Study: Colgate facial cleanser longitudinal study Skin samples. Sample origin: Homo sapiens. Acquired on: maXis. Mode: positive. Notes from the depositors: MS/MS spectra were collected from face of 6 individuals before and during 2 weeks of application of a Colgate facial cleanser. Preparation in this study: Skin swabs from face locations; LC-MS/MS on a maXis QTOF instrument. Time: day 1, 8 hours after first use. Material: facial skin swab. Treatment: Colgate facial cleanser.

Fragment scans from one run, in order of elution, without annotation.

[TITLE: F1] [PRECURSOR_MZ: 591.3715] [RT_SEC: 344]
peak_mz & rel. int. \\
187.1178 & 9.4 \\
201.1740 & 7.1 \\
227.1311 & 7.2 \\
227.2078 & 10.6 \\
242.1218 & 8.8 \\
275.1404 & 10.4 \\
279.1145 & 11.0 \\
335.2203 & 12.8 \\
573.8360 & 7.3 \\
591.3704 & 100.0 \\
//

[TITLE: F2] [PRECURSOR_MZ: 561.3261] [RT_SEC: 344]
peak_mz & rel. int. \\
89.0653 & 5.7 \\
125.0944 & 7.3 \\
171.1113 & 5.7 \\
213.1346 & 6.6 \\
228.2012 & 5.7 \\
272.2089 & 6.8 \\
296.1652 & 7.1 \\
391.2525 & 5.5 \\
524.3356 & 6.6 \\
561.3226 & 100.0 \\
//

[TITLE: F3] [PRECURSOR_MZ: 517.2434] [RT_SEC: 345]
peak_mz & rel. int. \\
184.0696 & 4.9 \\
243.2328 & 3.5 \\
283.1748 & 15.0 \\
287.2558 & 4.0 \\
305.2075 & 3.5 \\
437.2963 & 5.2 \\
437.3461 & 39.5 \\
438.3415 & 6.6 \\
515.3341 & 3.0 \\
517.2410 & 100.0 \\
//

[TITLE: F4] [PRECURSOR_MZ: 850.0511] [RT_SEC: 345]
peak_mz & rel. int. \\
319.9402 & 7.0 \\
359.9509 & 6.4 \\
431.9397 & 6.9 \\
517.2411 & 7.3 \\
543.9613 & 12.2 \\
655.9690 & 5.9 \\
675.9744 & 12.0 \\
807.9978 & 100.0 \\
809.0005 & 13.9 \\
850.0425 & 18.6 \\
//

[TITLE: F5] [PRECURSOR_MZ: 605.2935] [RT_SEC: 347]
peak_mz & rel. int. \\
89.0626 & 3.7 \\
121.1007 & 3.1 \\
123.0800 & 3.3 \\
133.0891 & 2.9 \\
485.3434 & 10.6 \\
525.3937 & 26.4 \\
526.4055 & 11.7 \\
527.4124 & 3.8 \\
603.3893 & 3.9 \\
605.2911 & 100.0 \\
//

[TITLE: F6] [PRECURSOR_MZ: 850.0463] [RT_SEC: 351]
peak_mz & rel. int. \\
296.2955 & 7.2 \\
543.9600 & 9.0 \\
583.9764 & 7.0 \\
675.9737 & 13.7 \\
695.9786 & 6.1 \\
767.5098 & 18.0 \\
768.5197 & 6.2 \\
808.0016 & 100.0 \\
809.0009 & 15.7 \\
850.0517 & 34.2 \\
//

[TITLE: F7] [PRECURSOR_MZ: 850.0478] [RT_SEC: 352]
peak_mz & rel. int. \\
341.2650 & 6.1 \\
431.9557 & 12.5 \\
563.9696 & 9.2 \\
655.9920 & 8.0 \\
675.9836 & 22.4 \\
767.5176 & 14.5 \\
768.5298 & 6.0 \\
808.0049 & 100.0 \\
809.0054 & 12.0 \\
850.0505 & 39.3 \\
//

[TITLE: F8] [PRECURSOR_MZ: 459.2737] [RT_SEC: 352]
peak_mz & rel. int. \\
133.0885 & 12.5 \\
151.0972 & 14.1 \\
201.0954 & 4.5 \\
319.2833 & 100.0 \\
320.2886 & 25.3 \\
363.3125 & 24.8 \\
364.3154 & 5.7 \\
380.3364 & 6.1 \\
393.1511 & 5.1 \\
399.2415 & 4.5 \\
//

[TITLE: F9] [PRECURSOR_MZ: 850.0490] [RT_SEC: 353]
peak_mz & rel. int. \\
319.9281 & 3.5 \\
339.9384 & 3.0 \\
563.9741 & 4.1 \\
655.9717 & 3.5 \\
675.9782 & 8.8 \\
767.5214 & 3.8 \\
807.9995 & 100.0 \\
809.0015 & 12.3 \\
810.0068 & 2.9 \\
850.0512 & 35.7 \\
//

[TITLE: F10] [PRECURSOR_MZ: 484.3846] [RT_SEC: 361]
peak_mz & rel. int. \\
133.0860 & 25.0 \\
189.1207 & 17.3 \\
283.1753 & 19.4 \\
308.3071 & 19.9 \\
313.2891 & 16.5 \\
327.1983 & 17.5 \\
352.3152 & 16.9 \\
407.3344 & 100.0 \\
467.3618 & 61.3 \\
484.3905 & 82.7 \\
//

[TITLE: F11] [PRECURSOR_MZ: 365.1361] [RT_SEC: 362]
peak_mz & rel. int. \\
126.0172 & 17.3 \\
177.1136 & 37.8 \\
178.1162 & 16.3 \\
195.1165 & 22.8 \\
205.1930 & 21.8 \\
209.1550 & 27.7 \\
231.2071 & 15.3 \\
363.2542 & 26.4 \\
363.3167 & 58.0 \\
365.1307 & 100.0 \\
//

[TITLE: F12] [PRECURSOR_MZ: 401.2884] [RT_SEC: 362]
peak_mz & rel. int. \\
115.0729 & 13.3 \\
227.2016 & 27.4 \\
275.1953 & 14.1 \\
282.2785 & 24.2 \\
283.2786 & 18.7 \\
296.2951 & 100.0 \\
297.2966 & 27.1 \\
364.2120 & 13.3 \\
399.3665 & 14.1 \\
401.2852 & 94.1 \\
//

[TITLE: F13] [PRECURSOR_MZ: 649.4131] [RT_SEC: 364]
peak_mz & rel. int. \\
133.0906 & 24.5 \\
177.1152 & 15.5 \\
239.1821 & 10.1 \\
337.1056 & 12.3 \\
339.1597 & 18.3 \\
369.2014 & 10.1 \\
429.3260 & 11.4 \\
447.2930 & 9.4 \\
646.4672 & 12.1 \\
649.4065 & 100.0 \\
//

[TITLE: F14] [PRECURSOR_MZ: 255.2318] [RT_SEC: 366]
peak_mz & rel. int. \\
85.1028 & 34.5 \\
121.0999 & 30.0 \\
125.0985 & 26.4 \\
129.0973 & 17.0 \\
149.1344 & 21.5 \\
163.1481 & 16.6 \\
168.1468 & 23.5 \\
219.2091 & 38.5 \\
237.2192 & 100.0 \\
255.2290 & 61.7 \\
//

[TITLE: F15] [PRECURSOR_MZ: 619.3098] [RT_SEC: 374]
peak_mz & rel. int. \\
133.0830 & 2.0 \\
257.2491 & 1.9 \\
301.2739 & 2.3 \\
365.1357 & 2.1 \\
499.3592 & 8.3 \\
500.3647 & 2.8 \\
539.4175 & 14.1 \\
540.4150 & 4.1 \\
541.4136 & 2.0 \\
619.3096 & 100.0 \\
//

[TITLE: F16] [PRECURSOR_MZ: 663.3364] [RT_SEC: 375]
peak_mz & rel. int. \\
133.0857 & 2.6 \\
177.1094 & 2.3 \\
283.1162 & 1.9 \\
415.2535 & 2.5 \\
543.3853 & 9.2 \\
544.3910 & 6.1 \\
583.4390 & 13.4 \\
584.4429 & 3.5 \\
661.4247 & 2.8 \\
663.3362 & 100.0 \\
//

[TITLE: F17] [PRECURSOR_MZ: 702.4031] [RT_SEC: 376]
peak_mz & rel. int. \\
177.1126 & 3.9 \\
227.2012 & 13.9 \\
228.2007 & 2.8 \\
605.4255 & 100.0 \\
606.4281 & 35.4 \\
607.4378 & 6.8 \\
621.4130 & 2.5 \\
622.3995 & 2.1 \\
//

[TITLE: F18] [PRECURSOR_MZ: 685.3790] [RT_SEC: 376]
peak_mz & rel. int. \\
89.0615 & 4.4 \\
151.1140 & 4.5 \\
227.2014 & 57.6 \\
228.2021 & 12.8 \\
229.2051 & 4.0 \\
349.2878 & 3.9 \\
353.2168 & 3.8 \\
605.4251 & 100.0 \\
606.4293 & 32.4 \\
607.4396 & 5.0 \\
//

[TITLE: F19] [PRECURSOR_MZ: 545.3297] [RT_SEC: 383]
peak_mz & rel. int. \\
99.0773 & 1.4 \\
159.1035 & 1.4 \\
227.1925 & 2.1 \\
244.1473 & 1.6 \\
293.2096 & 1.5 \\
363.1604 & 2.8 \\
364.1685 & 1.7 \\
487.3240 & 7.0 \\
488.3295 & 2.9 \\
545.3307 & 100.0 \\
//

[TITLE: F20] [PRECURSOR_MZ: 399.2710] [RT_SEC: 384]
peak_mz & rel. int. \\
183.1402 & 6.0 \\
199.0767 & 4.5 \\
213.1384 & 4.4 \\
225.1492 & 5.2 \\
239.2342 & 4.1 \\
281.2410 & 4.4 \\
283.2633 & 15.5 \\
296.2935 & 11.6 \\
302.1939 & 4.8 \\
399.2688 & 100.0 \\
//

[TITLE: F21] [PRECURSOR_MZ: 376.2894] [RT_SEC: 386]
peak_mz & rel. int. \\
149.0574 & 39.2 \\
150.0839 & 30.6 \\
165.1281 & 28.0 \\
177.0879 & 23.3 \\
195.1269 & 30.2 \\
227.1974 & 40.9 \\
281.2405 & 48.3 \\
374.3338 & 58.2 \\
374.3628 & 39.2 \\
376.2894 & 100.0 \\
//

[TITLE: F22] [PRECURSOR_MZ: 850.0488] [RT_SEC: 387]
peak_mz & rel. int. \\
363.1904 & 5.7 \\
451.9453 & 5.9 \\
543.9576 & 5.8 \\
563.9703 & 6.7 \\
675.9977 & 9.7 \\
676.9774 & 7.2 \\
694.0081 & 5.8 \\
808.0027 & 100.0 \\
809.0112 & 12.4 \\
850.0494 & 20.5 \\
//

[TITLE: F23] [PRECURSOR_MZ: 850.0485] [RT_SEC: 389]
peak_mz & rel. int. \\
235.9763 & 6.3 \\
295.2224 & 7.1 \\
431.9538 & 10.1 \\
451.9412 & 6.3 \\
521.9844 & 5.7 \\
543.9572 & 6.0 \\
675.9841 & 10.6 \\
807.9991 & 100.0 \\
808.9979 & 15.9 \\
850.0533 & 36.1 \\
//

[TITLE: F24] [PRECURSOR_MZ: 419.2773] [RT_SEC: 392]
peak_mz & rel. int. \\
133.0858 & 6.8 \\
176.1557 & 5.9 \\
177.1192 & 6.6 \\
227.2014 & 4.0 \\
251.0782 & 4.8 \\
295.2288 & 4.6 \\
298.2818 & 11.6 \\
329.2522 & 4.1 \\
416.3870 & 4.9 \\
419.2764 & 100.0 \\
//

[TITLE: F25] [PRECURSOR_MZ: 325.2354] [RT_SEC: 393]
peak_mz & rel. int. \\
90.0523 & 3.5 \\
123.1199 & 3.0 \\
152.0787 & 3.1 \\
267.2113 & 3.4 \\
293.2159 & 7.5 \\
307.2280 & 7.3 \\
307.2721 & 7.6 \\
309.2015 & 3.1 \\
309.2391 & 3.1 \\
325.2348 & 100.0 \\
//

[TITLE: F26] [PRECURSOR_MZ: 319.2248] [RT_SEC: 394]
peak_mz & rel. int. \\
239.2301 & 16.7 \\
247.2320 & 15.6 \\
258.0764 & 15.9 \\
285.2411 & 24.1 \\
286.2469 & 24.4 \\
299.1324 & 17.3 \\
300.2536 & 15.6 \\
301.2943 & 17.8 \\
303.2579 & 51.3 \\
319.2209 & 100.0 \\
//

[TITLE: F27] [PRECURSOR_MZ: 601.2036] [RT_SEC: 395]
peak_mz & rel. int. \\
113.1295 & 4.1 \\
177.1129 & 5.3 \\
178.1188 & 4.6 \\
227.1898 & 4.7 \\
233.0791 & 4.2 \\
245.1321 & 4.1 \\
285.2463 & 3.9 \\
381.0948 & 10.8 \\
479.1777 & 4.2 \\
601.2054 & 100.0 \\
//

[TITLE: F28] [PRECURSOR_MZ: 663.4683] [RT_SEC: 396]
peak_mz & rel. int. \\
123.1199 & 2.7 \\
190.1577 & 2.1 \\
337.1027 & 2.3 \\
347.2067 & 2.2 \\
353.2239 & 2.5 \\
365.1373 & 2.1 \\
377.2834 & 2.3 \\
429.3380 & 3.1 \\
661.3895 & 3.0 \\
663.4651 & 100.0 \\
//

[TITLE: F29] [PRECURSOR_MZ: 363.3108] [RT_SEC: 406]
peak_mz & rel. int. \\
173.1356 & 10.6 \\
177.1147 & 19.2 \\
195.1197 & 23.8 \\
196.1277 & 23.4 \\
201.1527 & 10.6 \\
230.1481 & 12.6 \\
275.2017 & 12.2 \\
303.2180 & 20.5 \\
344.2936 & 13.4 \\
363.3064 & 100.0 \\
//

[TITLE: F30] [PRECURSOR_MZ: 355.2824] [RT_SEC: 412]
peak_mz & rel. int. \\
208.1158 & 7.0 \\
211.1455 & 7.2 \\
263.2407 & 17.1 \\
271.2320 & 9.4 \\
321.2405 & 7.7 \\
331.2914 & 19.7 \\
332.3021 & 10.2 \\
338.3364 & 18.8 \\
349.3269 & 7.1 \\
355.2793 & 100.0 \\
//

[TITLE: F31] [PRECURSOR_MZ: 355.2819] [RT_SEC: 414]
peak_mz & rel. int. \\
137.0984 & 15.3 \\
145.0953 & 12.7 \\
159.1099 & 14.4 \\
164.1192 & 13.1 \\
221.1340 & 17.0 \\
235.2398 & 11.6 \\
293.2437 & 15.9 \\
338.3359 & 14.0 \\
353.2171 & 11.6 \\
355.2809 & 100.0 \\
//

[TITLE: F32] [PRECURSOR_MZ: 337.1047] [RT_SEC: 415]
peak_mz & rel. int. \\
129.0567 & 7.0 \\
182.1387 & 7.2 \\
215.0351 & 7.5 \\
265.1876 & 8.6 \\
277.2592 & 8.0 \\
295.2249 & 8.2 \\
318.2743 & 7.2 \\
335.2169 & 8.3 \\
335.2597 & 7.6 \\
337.1050 & 100.0 \\
//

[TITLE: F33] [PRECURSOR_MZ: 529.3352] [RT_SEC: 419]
peak_mz & rel. int. \\
319.1369 & 9.2 \\
320.1432 & 2.7 \\
375.1711 & 2.6 \\
435.3720 & 2.9 \\
471.3263 & 3.9 \\
509.3972 & 3.3 \\
510.4060 & 2.4 \\
526.4290 & 6.6 \\
527.4406 & 2.7 \\
529.3340 & 100.0 \\
//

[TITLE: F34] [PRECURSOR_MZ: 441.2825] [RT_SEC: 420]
peak_mz & rel. int. \\
200.1550 & 1.0 \\
203.1765 & 0.9 \\
231.0884 & 1.3 \\
263.2289 & 1.0 \\
299.2603 & 0.9 \\
327.2137 & 0.9 \\
361.3338 & 0.8 \\
383.2799 & 1.1 \\
439.3603 & 0.9 \\
441.2826 & 100.0 \\
//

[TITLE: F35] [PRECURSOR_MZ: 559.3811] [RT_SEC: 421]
peak_mz & rel. int. \\
89.0614 & 0.7 \\
133.0879 & 0.8 \\
177.1152 & 1.8 \\
283.1801 & 0.7 \\
331.1747 & 0.7 \\
439.3358 & 1.9 \\
479.3315 & 0.8 \\
479.3961 & 7.1 \\
480.3970 & 2.5 \\
559.3817 & 100.0 \\
//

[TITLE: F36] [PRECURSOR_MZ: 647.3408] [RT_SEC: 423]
peak_mz & rel. int. \\
133.0841 & 1.1 \\
239.0882 & 1.2 \\
283.1117 & 0.8 \\
527.3907 & 10.6 \\
528.3992 & 3.1 \\
567.3845 & 1.9 \\
567.4419 & 2.0 \\
568.4510 & 1.9 \\
645.3992 & 0.8 \\
647.3385 & 100.0 \\
//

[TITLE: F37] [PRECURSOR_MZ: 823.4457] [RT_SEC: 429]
peak_mz & rel. int. \\
133.1035 & 2.6 \\
703.5014 & 8.3 \\
704.5127 & 3.6 \\
721.5024 & 2.8 \\
722.5153 & 2.1 \\
723.5350 & 3.0 \\
743.5650 & 2.1 \\
820.5202 & 2.4 \\
821.5149 & 5.4 \\
823.4438 & 100.0 \\
//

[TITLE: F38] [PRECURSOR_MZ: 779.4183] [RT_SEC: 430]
peak_mz & rel. int. \\
133.0880 & 4.6 \\
175.1304 & 4.7 \\
441.2266 & 5.7 \\
659.4875 & 4.7 \\
679.4858 & 6.8 \\
693.9961 & 18.1 \\
699.5093 & 7.2 \\
736.0353 & 10.0 \\
777.5362 & 8.2 \\
779.4251 & 100.0 \\
//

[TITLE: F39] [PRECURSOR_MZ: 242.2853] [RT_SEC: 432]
peak_mz & rel. int. \\
75.0454 & 9.4 \\
85.1032 & 8.2 \\
125.1293 & 8.6 \\
184.0717 & 7.3 \\
229.1844 & 8.0 \\
240.0852 & 10.1 \\
242.2880 & 100.0 \\
//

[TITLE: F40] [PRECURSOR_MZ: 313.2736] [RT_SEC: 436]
peak_mz & rel. int. \\
125.1000 & 12.8 \\
133.0993 & 15.6 \\
135.1166 & 12.4 \\
137.1334 & 14.8 \\
149.0608 & 28.9 \\
165.1320 & 17.2 \\
204.1008 & 14.1 \\
279.2386 & 14.3 \\
311.1660 & 28.5 \\
313.2699 & 100.0 \\
//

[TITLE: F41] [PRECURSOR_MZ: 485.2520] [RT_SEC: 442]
peak_mz & rel. int. \\
133.0858 & 10.9 \\
177.1120 & 10.0 \\
195.1212 & 26.2 \\
196.1241 & 7.6 \\
225.2205 & 8.1 \\
226.2226 & 6.5 \\
405.3589 & 87.1 \\
406.3618 & 15.8 \\
483.3732 & 8.4 \\
485.2495 & 100.0 \\
//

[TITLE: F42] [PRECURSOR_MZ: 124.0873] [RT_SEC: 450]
peak_mz & rel. int. \\
123.0420 & 10.2 \\
124.0883 & 100.0 \\
//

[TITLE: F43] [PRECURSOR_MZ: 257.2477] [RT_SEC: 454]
peak_mz & rel. int. \\
83.0536 & 8.1 \\
109.0990 & 5.2 \\
139.1117 & 15.6 \\
157.1225 & 5.0 \\
167.1432 & 5.1 \\
173.1540 & 5.7 \\
178.1758 & 5.8 \\
185.1550 & 4.3 \\
216.0722 & 4.0 \\
257.2444 & 100.0 \\
//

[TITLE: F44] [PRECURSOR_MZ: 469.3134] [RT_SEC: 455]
peak_mz & rel. int. \\
85.0987 & 0.7 \\
164.1015 & 0.8 \\
210.1098 & 0.7 \\
231.0838 & 1.3 \\
294.2202 & 0.7 \\
411.3048 & 0.9 \\
412.3105 & 0.7 \\
451.3471 & 1.0 \\
467.3377 & 1.5 \\
469.3131 & 100.0 \\
//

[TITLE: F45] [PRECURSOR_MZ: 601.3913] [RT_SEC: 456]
peak_mz & rel. int. \\
117.0906 & 3.8 \\
133.0867 & 2.4 \\
319.1340 & 4.8 \\
363.1661 & 5.5 \\
543.3770 & 5.1 \\
544.3864 & 3.4 \\
598.4857 & 2.5 \\
599.4395 & 2.8 \\
599.5001 & 4.2 \\
601.3937 & 100.0 \\
//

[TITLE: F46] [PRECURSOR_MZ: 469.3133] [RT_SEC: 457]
peak_mz & rel. int. \\
187.0606 & 4.0 \\
189.1661 & 4.7 \\
192.1881 & 3.8 \\
217.1259 & 4.3 \\
331.2324 & 5.0 \\
409.3378 & 4.6 \\
450.3611 & 6.5 \\
467.3270 & 4.5 \\
467.3589 & 5.6 \\
469.3158 & 100.0 \\
//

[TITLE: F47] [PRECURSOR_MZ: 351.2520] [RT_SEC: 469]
peak_mz & rel. int. \\
89.0606 & 6.3 \\
211.2453 & 6.7 \\
223.2029 & 3.8 \\
265.1433 & 3.4 \\
306.2549 & 4.0 \\
319.2597 & 3.5 \\
335.2924 & 4.2 \\
349.1920 & 3.5 \\
349.2706 & 24.0 \\
351.2509 & 100.0 \\
//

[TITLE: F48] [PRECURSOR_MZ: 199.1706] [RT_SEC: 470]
peak_mz & rel. int. \\
113.0921 & 5.8 \\
199.1701 & 100.0 \\
//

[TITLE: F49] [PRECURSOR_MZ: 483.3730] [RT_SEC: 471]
peak_mz & rel. int. \\
85.0274 & 8.1 \\
123.0796 & 9.7 \\
177.1136 & 12.7 \\
183.1034 & 6.5 \\
189.0901 & 8.1 \\
189.1158 & 9.4 \\
205.1562 & 6.6 \\
241.2048 & 7.7 \\
481.3675 & 41.9 \\
483.3769 & 100.0 \\
//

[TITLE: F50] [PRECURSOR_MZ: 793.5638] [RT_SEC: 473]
peak_mz & rel. int. \\
114.1396 & 1.4 \\
184.0723 & 2.0 \\
221.1406 & 1.3 \\
325.1292 & 1.0 \\
368.4059 & 1.1 \\
417.2162 & 1.1 \\
790.5334 & 2.4 \\
791.5259 & 3.5 \\
791.6207 & 2.0 \\
793.5641 & 100.0 \\
//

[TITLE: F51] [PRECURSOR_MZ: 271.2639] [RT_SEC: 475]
peak_mz & rel. int. \\
95.0863 & 100.0 \\
109.1011 & 33.8 \\
137.1319 & 93.3 \\
157.1219 & 85.1 \\
167.1446 & 97.3 \\
169.0838 & 50.0 \\
212.1219 & 95.9 \\
215.2041 & 90.5 \\
269.2154 & 58.1 \\
//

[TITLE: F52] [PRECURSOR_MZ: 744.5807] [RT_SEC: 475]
peak_mz & rel. int. \\
172.1075 & 12.2 \\
177.1134 & 19.4 \\
257.2354 & 13.5 \\
395.2156 & 22.9 \\
395.3299 & 10.7 \\
683.5463 & 21.7 \\
727.5491 & 12.2 \\
728.5491 & 15.2 \\
742.4888 & 19.0 \\
744.5757 & 100.0 \\
//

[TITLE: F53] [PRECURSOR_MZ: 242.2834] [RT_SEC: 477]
peak_mz & rel. int. \\
200.1979 & 7.9 \\
242.2841 & 100.0 \\
//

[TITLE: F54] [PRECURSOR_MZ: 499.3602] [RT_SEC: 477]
peak_mz & rel. int. \\
109.1071 & 5.4 \\
117.0646 & 4.2 \\
287.2043 & 5.0 \\
339.2964 & 5.2 \\
381.2786 & 7.5 \\
382.2847 & 4.0 \\
399.2759 & 4.2 \\
419.3724 & 5.9 \\
497.3531 & 21.0 \\
499.3592 & 100.0 \\
//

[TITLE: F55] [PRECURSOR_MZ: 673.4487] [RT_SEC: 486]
peak_mz & rel. int. \\
91.0566 & 1.7 \\
349.1902 & 2.5 \\
361.2332 & 1.7 \\
363.1637 & 2.2 \\
407.1904 & 3.3 \\
615.4439 & 8.9 \\
616.4473 & 4.3 \\
654.6140 & 1.6 \\
670.5016 & 1.5 \\
673.4486 & 100.0 \\
//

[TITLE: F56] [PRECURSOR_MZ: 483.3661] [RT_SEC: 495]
peak_mz & rel. int. \\
95.0534 & 1.4 \\
97.0674 & 2.0 \\
123.0327 & 1.1 \\
133.1034 & 1.4 \\
149.1275 & 1.1 \\
175.1527 & 1.1 \\
314.2968 & 1.2 \\
441.3849 & 1.0 \\
481.3629 & 10.2 \\
483.3633 & 100.0 \\
//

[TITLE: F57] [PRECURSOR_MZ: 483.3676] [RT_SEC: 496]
peak_mz & rel. int. \\
97.0643 & 0.9 \\
117.0946 & 1.1 \\
127.1225 & 0.9 \\
167.1070 & 0.9 \\
247.2376 & 0.8 \\
355.3267 & 1.1 \\
435.2879 & 0.8 \\
448.4077 & 0.8 \\
481.3628 & 10.7 \\
483.3631 & 100.0 \\
//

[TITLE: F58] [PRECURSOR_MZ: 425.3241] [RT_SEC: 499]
peak_mz & rel. int. \\
128.0695 & 5.1 \\
191.1832 & 7.5 \\
203.1812 & 8.8 \\
205.1987 & 6.5 \\
217.1951 & 6.8 \\
233.1913 & 5.1 \\
260.0398 & 6.0 \\
407.3613 & 7.0 \\
408.3742 & 4.9 \\
425.3264 & 100.0 \\
//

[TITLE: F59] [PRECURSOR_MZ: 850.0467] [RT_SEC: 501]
peak_mz & rel. int. \\
299.9278 & 4.6 \\
431.9475 & 4.5 \\
544.9668 & 5.1 \\
655.9810 & 4.3 \\
675.9748 & 8.7 \\
749.5494 & 4.6 \\
808.0001 & 51.4 \\
809.0002 & 8.7 \\
847.5722 & 100.0 \\
850.0453 & 17.0 \\
//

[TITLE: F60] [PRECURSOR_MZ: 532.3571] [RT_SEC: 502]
peak_mz & rel. int. \\
100.0773 & 14.3 \\
117.0929 & 16.4 \\
133.0857 & 26.4 \\
145.1059 & 14.7 \\
251.1184 & 23.5 \\
254.1522 & 19.2 \\
333.1910 & 22.0 \\
529.3730 & 29.6 \\
529.4149 & 18.8 \\
532.3558 & 100.0 \\
//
